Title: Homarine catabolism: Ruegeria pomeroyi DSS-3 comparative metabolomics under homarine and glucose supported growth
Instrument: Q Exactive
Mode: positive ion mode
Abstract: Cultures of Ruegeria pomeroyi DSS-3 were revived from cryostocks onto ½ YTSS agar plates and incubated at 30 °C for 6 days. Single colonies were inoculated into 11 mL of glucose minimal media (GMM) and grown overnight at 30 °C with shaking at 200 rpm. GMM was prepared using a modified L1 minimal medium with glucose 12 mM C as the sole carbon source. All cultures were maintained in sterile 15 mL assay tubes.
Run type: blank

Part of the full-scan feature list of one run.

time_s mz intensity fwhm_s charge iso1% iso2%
962 164.1071 1.8e4 44 - - -
962 259.1475 1.8e4 174 - - -
963 141.0004 7.6e4 16 - - -
963 198.9497 2.8e4 145 - - -
963 150.0914 1.6e4 48 - - -
964 298.9088 2.3e4 106 - - -
964 86.0970 1.5e4 133 - - -
965 161.9989 3.9e4 211 - - -
965 226.9364 3.2e4 141 - - -
966 275.9279 1.9e4 12 - - -
969 259.0083 1.7e4 194 - - -
969 154.0863 1.6e4 73 - - -
969 183.1017 1.4e4 27 - - -
970 160.9015 1.9e4 84 - - -
970 123.1171 1.6e4 110 - - -
970 360.1805 1.5e4 39 - - -
971 141.0004 7.1e4 18 - - -
972 202.9176 3.2e4 28 - - -
972 260.9124 2.1e4 48 - - -
972 174.1126 1.7e4 24 - - -
973 278.9031 2.6e4 115 - - -
976 84.9119 1.9e4 93 - - -
977 99.0922 1.5e4 69 - - -
978 117.1025 1.6e4 15 - - -
978 131.0817 1.4e4 13 - - -
979 149.0597 1.7e4 206 - - -
980 317.0782 1.5e4 18 - - -
981 94.0456 1.2e5 24 - - -
982 188.1282 1.6e4 90 - - -
982 243.2068 1.5e4 70 - - -
983 164.9300 1.5e4 81 - - -
986 212.1436 1.7e4 33 - - -
987 259.9504 1.8e4 113 - - -
988 100.0248 3.3e4 55 - - -
988 355.3684 1.6e4 19 - - -
991 107.0608 1.6e4 21 - - -
991 162.9845 1.5e4 6 - - -
992 188.9416 2.4e4 110 - - -
993 72.0451 1.5e4 29 - - -
997 140.0818 3.9e4 56 - - -
